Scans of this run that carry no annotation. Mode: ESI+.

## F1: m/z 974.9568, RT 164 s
strong (>30%): 974.9620 659.2895 637.3076
medium (5-30%): 660.2937 654.3340 638.3109 581.2436
weak (<5%): 966.9527 966.4506 655.3370

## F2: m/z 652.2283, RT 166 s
strong (>30%): 635.2919
weak (<5%): 643.3233 184.0729

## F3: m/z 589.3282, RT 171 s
strong (>30%): 589.3291 59.0622

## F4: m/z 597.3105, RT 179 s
strong (>30%): 597.3089
medium (5-30%): 537.2813 455.1365 59.0614
weak (<5%): 595.4036 579.8015 555.2962 537.1981 493.2726 457.2248 403.2110 219.1732

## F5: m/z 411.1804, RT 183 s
strong (>30%): 411.1809 133.0636
medium (5-30%): 379.3193 351.2922 329.2461
weak (<5%): 393.3350 344.9826 333.2777 277.0988 253.1809 215.1101 135.0806 119.0873 105.0694 88.1170 59.0611

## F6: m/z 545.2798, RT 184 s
strong (>30%): 545.2812 435.1691 229.0015
medium (5-30%): 485.2183 379.1067 183.0406 119.0847
weak (<5%): 503.2178 485.1735 165.0297 133.0988 133.0635 117.0696

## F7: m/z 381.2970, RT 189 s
strong (>30%): 381.2972
medium (5-30%): 341.2347 323.2260
weak (<5%): 363.8539 363.3260 363.2937 363.2431 363.1707 359.2504 349.3102 349.2285 339.2223 321.3043 321.2117 307.3017 304.8972 209.0780 185.0948 157.1010 109.1021 81.0710 71.0836

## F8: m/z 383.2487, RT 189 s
strong (>30%): 341.2362 323.2257
medium (5-30%): 383.2543
weak (<5%): 359.2466

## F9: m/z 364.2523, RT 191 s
strong (>30%): 341.2362 329.2946 323.2252
medium (5-30%): 347.3052
weak (<5%): 364.2493 359.2461 328.2940 255.2589 254.2625 253.2526 71.0860 57.0703

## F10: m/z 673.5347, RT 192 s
strong (>30%): 673.5367 329.2429
medium (5-30%): 367.2823
weak (<5%): 613.5056 389.2635

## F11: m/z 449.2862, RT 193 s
strong (>30%): 367.2811
medium (5-30%): 449.2799 389.2643 315.2242 104.9927
weak (<5%): 347.2389

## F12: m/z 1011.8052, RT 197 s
strong (>30%): 1011.8126 667.5183
medium (5-30%): 951.7069 727.5380
weak (<5%): 929.7205 727.4543 653.5057 635.4902 383.2452 309.2093

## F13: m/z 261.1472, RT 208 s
strong (>30%): 160.0342 141.0041 140.0001 99.9788 98.9745
medium (5-30%): 201.0639 201.0228 200.0551 178.0516 177.0408 159.0364 159.0300 158.9959 140.9607 116.9911
weak (<5%): 116.9827

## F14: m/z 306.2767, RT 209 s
strong (>30%): 306.2777
medium (5-30%): 219.1735 98.9718
weak (<5%): 171.1408 113.0626 88.1129 86.0088

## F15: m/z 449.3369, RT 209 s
strong (>30%): 59.0611
medium (5-30%): 389.2525 367.2853 197.0764 59.0812
weak (<5%): 432.3473 417.3621 389.3060 184.0685

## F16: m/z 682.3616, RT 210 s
strong (>30%): 682.3632
medium (5-30%): 665.3450 637.3447 637.3095 581.2836
weak (<5%): 622.4199 608.2380 579.8631 531.2679 353.2067 353.1877 133.0658 119.0864

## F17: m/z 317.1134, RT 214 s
strong (>30%): 317.1142 256.9637
medium (5-30%): 274.9752 169.1104 98.9775

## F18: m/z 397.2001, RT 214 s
strong (>30%): 397.2001 119.0853
medium (5-30%): 379.3278 365.3086 355.2577 337.2415 323.2394 217.1207 173.0399
weak (<5%): 347.2902 337.2070 285.1674 263.1309 155.0461 155.0318 133.0642 123.1158 107.0839 91.0538

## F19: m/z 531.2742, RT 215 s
strong (>30%): 531.2745 119.0850
medium (5-30%): 397.2002 133.0640
weak (<5%): 411.1824 307.1166 263.1270 261.1107 243.1003 235.1476

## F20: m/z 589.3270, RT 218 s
strong (>30%): 589.3268
medium (5-30%): 59.0628
weak (<5%): 554.3732

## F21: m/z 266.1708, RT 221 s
strong (>30%): 266.1717 150.0258 149.0231
weak (<5%): 231.1596 223.9749 206.0890 192.9560 164.9506 123.0530 122.0285

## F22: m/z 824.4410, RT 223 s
strong (>30%): 824.4452 764.4246
medium (5-30%): 806.5645 788.5545 588.3386 546.2581 184.0721
weak (<5%): 641.4791 630.3494

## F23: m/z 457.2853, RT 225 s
strong (>30%): 457.2859 401.2253 323.2267
medium (5-30%): 397.2925 397.2660 355.2521 345.1601 341.2353 337.2407 289.0993 285.1692 173.0438
weak (<5%): 440.4049 415.3026 373.2642 359.2523 155.0317 59.0624 57.0719

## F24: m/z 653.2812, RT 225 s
strong (>30%): 653.2832
medium (5-30%): 636.3289 597.2217 541.1567
weak (<5%): 651.2076 651.1769 635.3257 597.2931 555.2515 524.2050 485.1053 485.0898 409.0640 353.1905 353.0004 329.0981 273.0326

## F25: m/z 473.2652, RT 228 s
strong (>30%): 473.2654 413.2648
medium (5-30%): 441.3523 59.0616
weak (<5%): 396.3390 371.1234 361.1560 353.2542 305.2787 301.1378 88.1103 59.0739

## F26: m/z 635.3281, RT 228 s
strong (>30%): 635.3262
medium (5-30%): 579.2633 523.1998 467.1404 219.1750
weak (<5%): 633.2836 617.2800 603.4847 575.2765 411.0730 361.0960 353.1891 335.1764 305.0309 297.1256 279.1128 271.2029 241.1944 215.1413 175.1334 163.1271 163.1104

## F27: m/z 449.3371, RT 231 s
strong (>30%): 449.3318 59.0623
medium (5-30%): 431.3840 417.3329 389.3392
weak (<5%): 431.3514 431.1790 417.3675 417.2996 413.3733 389.2961 389.0176 375.3225 368.3394 195.1284

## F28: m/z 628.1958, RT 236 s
strong (>30%): 628.1965 371.1013 355.0700
medium (5-30%): 593.1588 445.1212 429.0879 341.0190 297.0827 281.0506 266.9994 223.0627
weak (<5%): 611.1721 389.1111 359.0268 299.0616 285.0099 241.0735 207.0302

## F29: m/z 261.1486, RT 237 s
strong (>30%): 98.9747
medium (5-30%): 261.1519 220.0901 160.0347 159.0414 141.0019 140.9600 140.0018 99.9791
weak (<5%): 159.0340 158.9948 116.9864 54.9887

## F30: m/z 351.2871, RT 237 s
strong (>30%): 351.2867
weak (<5%): 290.8770 235.2024 149.1349 123.1167 109.0978 107.0857 57.0735

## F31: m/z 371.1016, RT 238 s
strong (>30%): 371.1014 355.0705 266.9991 129.0537
medium (5-30%): 354.3507 299.0623 285.0193 285.0075 281.0498 270.0994 259.1883 250.9682 248.9867 241.1800 147.0679 111.0460 73.0474 59.0642 57.0769
weak (<5%): 355.2344 109.0999 101.0583

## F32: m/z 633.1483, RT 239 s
strong (>30%): 633.1494
weak (<5%): 573.2965 573.2695 570.9401 554.8116 374.1134 373.0957 184.0716 88.1136

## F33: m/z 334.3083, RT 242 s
strong (>30%): 334.3067
weak (<5%): 123.1178 101.0569

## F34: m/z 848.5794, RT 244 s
strong (>30%): 848.5776 830.5712
medium (5-30%): 184.0721
weak (<5%): 789.5022 788.4241 665.5077

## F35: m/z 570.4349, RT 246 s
strong (>30%): 570.4377 177.0901
medium (5-30%): 371.2050 133.0643
weak (<5%): 553.4219 413.2679

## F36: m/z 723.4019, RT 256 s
strong (>30%): 723.4009
medium (5-30%): 59.0610
weak (<5%): 682.2251 665.3499 645.1234 351.2543 219.1724 59.0712

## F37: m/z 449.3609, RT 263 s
strong (>30%): 449.3593
medium (5-30%): 59.0619
weak (<5%): 431.3858 431.3524 417.3747 417.3395 393.0830 375.3311 350.3405 227.1618

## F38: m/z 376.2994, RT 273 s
strong (>30%): 376.2968 256.9635
medium (5-30%): 317.0207 274.9743 261.0558 257.9765 98.9762
weak (<5%): 359.3130 214.9579

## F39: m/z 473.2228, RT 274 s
strong (>30%): 473.2219 417.1591
medium (5-30%): 361.0959 165.0301 147.0196
weak (<5%): 305.0327 229.0011 210.9910 147.1162

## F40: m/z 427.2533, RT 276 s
strong (>30%): 427.2513
medium (5-30%): 247.0648 194.9944 180.9796 178.9996 164.9836
weak (<5%): 391.3114 344.9878 329.1408 317.1805 315.2581 279.0957 265.0732 263.0562 261.0783 210.9863 198.9897 197.0080 196.9736 88.1135 83.0499 57.0738

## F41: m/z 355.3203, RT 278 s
strong (>30%): 355.3210 338.3403
medium (5-30%): 323.2948 321.3150
weak (<5%): 337.3144 303.3024 296.2875 295.2940 294.9203 273.2618 237.2216 149.1313 135.1175 125.0937 123.1152 121.0986 111.1187 95.0834 83.0874 55.0590

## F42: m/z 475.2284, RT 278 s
strong (>30%): 475.2278 419.1651
medium (5-30%): 419.2471 418.1639 363.1022 362.1021 147.0206
weak (<5%): 418.2588 417.1573 389.1561 363.2025 363.1690 361.0945 307.1073 307.0426 306.0384 229.0012 210.9915 165.0310 149.0253 148.0238 147.1148

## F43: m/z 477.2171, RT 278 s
strong (>30%): 417.1595 335.1761
medium (5-30%): 361.0956 305.0334 279.1139 271.2057 223.0509 215.1416
weak (<5%): 477.2189 435.1691 297.1236 243.1743 241.0610 213.1626 193.0396 159.0793

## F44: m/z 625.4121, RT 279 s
strong (>30%): 625.4092 565.2475 509.1860 119.0846
medium (5-30%): 621.3093 453.1243 433.1537 397.0620 335.1785 297.1219 279.1151 271.2082 223.0527
weak (<5%): 513.1956 512.1929 457.1340 377.0887 321.0298 243.1780 241.0631 215.1437 175.0127

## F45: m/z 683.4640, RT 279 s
strong (>30%): 623.3171
medium (5-30%): 683.4641 643.2927 622.3132 567.2543 566.2511 511.1908 510.1877
weak (<5%): 621.3091 509.1844 455.1284 454.1253 337.1823 336.1788 335.1778 280.1145 223.0507

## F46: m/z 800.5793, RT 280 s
strong (>30%): 800.5803 782.5699 184.0726
weak (<5%): 643.2914

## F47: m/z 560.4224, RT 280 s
strong (>30%): 560.4208 88.1132
medium (5-30%): 525.4145
weak (<5%): 525.3458 397.2935 383.3134 361.2024 327.2512

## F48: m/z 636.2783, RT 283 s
strong (>30%): 621.3109 619.2839 565.2442
medium (5-30%): 621.2671 509.1860 509.1758 453.1171 431.1357 415.2583 397.0604 279.1092 271.2061 243.1680 223.0506
weak (<5%): 284.1183 184.0755 159.0781

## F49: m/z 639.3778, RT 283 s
strong (>30%): 622.3145 566.2518 510.1894
medium (5-30%): 621.3120 565.2490 509.1862 454.1275 453.1238 336.1817 335.1781 280.1188 279.1154 272.2098 271.2061 223.0523
weak (<5%): 623.3437 620.3161 398.0647 397.0609 224.0555 216.1466 215.1432

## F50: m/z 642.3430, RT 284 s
strong (>30%): 625.3227
medium (5-30%): 642.3496 622.3134 569.2597 513.1968 512.1941 510.1880 509.1846 454.1246
weak (<5%): 624.3206 568.2559 566.2519 511.1906 456.1304 453.1209 336.1808 280.1171 279.1141 272.2085 224.0534 223.0504

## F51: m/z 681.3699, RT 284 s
strong (>30%): 621.3105 565.2478 509.1852
medium (5-30%): 681.3721 622.3396 453.1229 335.1774 279.1146 271.2057 223.0517 215.1426
weak (<5%): 639.3214 622.9337 621.9523 619.3126 397.0602 297.1249 243.1738 241.1950 213.1633

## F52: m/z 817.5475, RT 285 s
strong (>30%): 509.1834 453.1221
medium (5-30%): 799.5614 757.2274 659.2722 644.2971 643.2924 621.3066 614.3156 565.2462 542.3201 478.3310 397.0594 335.1742 279.1129 271.2060 235.1692 223.0501 219.1739 217.1575 215.1400 184.0733

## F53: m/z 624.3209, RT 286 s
strong (>30%): 624.3214
medium (5-30%): 568.2582 512.1952 511.1928
weak (<5%): 567.2550 510.1901 456.1316 455.1288 454.1278 436.1632 435.1604 338.1865 337.1842 336.1811 281.1211 280.1183 279.1147 273.2127 272.2095 225.0576 224.0550 223.0515

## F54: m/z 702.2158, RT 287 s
strong (>30%): 702.2148 644.2962 445.1206 429.0887 371.1014 355.0700
medium (5-30%): 667.1759 643.2925 341.0173 297.0826 281.0515 266.9992 223.0632
weak (<5%): 651.1478 519.1404 359.0290 315.0933 299.0622 285.0090 207.0311 184.0728

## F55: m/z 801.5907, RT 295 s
strong (>30%): 801.5844 783.5730
medium (5-30%): 184.0729
weak (<5%): 643.2920 185.0760

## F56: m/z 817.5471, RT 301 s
strong (>30%): 817.5505
medium (5-30%): 800.5201 744.4565 688.3967 632.3342 582.3505 526.2927 470.2268 219.1731 179.1062
weak (<5%): 799.5781 780.5624 758.4885 755.6265 576.2645 538.2870 364.1859 346.1757 308.1239 235.1678 184.0729 163.1105

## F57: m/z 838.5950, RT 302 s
strong (>30%): 838.5964 820.5854
medium (5-30%): 184.0724
weak (<5%): 779.4566 761.4776

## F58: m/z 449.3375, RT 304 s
strong (>30%): 149.0216 59.0627
medium (5-30%): 431.3844 301.1377 95.0873
weak (<5%): 431.4269 417.3382

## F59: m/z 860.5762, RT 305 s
strong (>30%): 860.5764
medium (5-30%): 801.5042 677.5110
weak (<5%): 787.4818 663.4935

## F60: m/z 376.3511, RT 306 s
strong (>30%): 376.3556 256.9633
medium (5-30%): 359.3456 274.9729 98.9741
weak (<5%): 341.3092 317.0227 316.9071 298.8953 179.0739 75.0427

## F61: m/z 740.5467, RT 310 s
strong (>30%): 740.5446
medium (5-30%): 681.4607 557.4830 88.1128
weak (<5%): 738.0056 722.5115 682.5519 680.5089 680.4608 133.0904 59.0656

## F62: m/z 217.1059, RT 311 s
strong (>30%): 217.1050
medium (5-30%): 173.0880 157.0172 98.9757
weak (<5%): 112.9210 101.0580

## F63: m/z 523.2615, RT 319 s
strong (>30%): 523.2606 159.0790
medium (5-30%): 253.1234 215.0823 159.0202 131.0841 107.0485
weak (<5%): 521.5801 487.4564 271.1422 149.0216 145.0632 144.0556 141.0683 133.0642 131.0482 117.0684 115.0539 91.0547

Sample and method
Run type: pooled QC
Data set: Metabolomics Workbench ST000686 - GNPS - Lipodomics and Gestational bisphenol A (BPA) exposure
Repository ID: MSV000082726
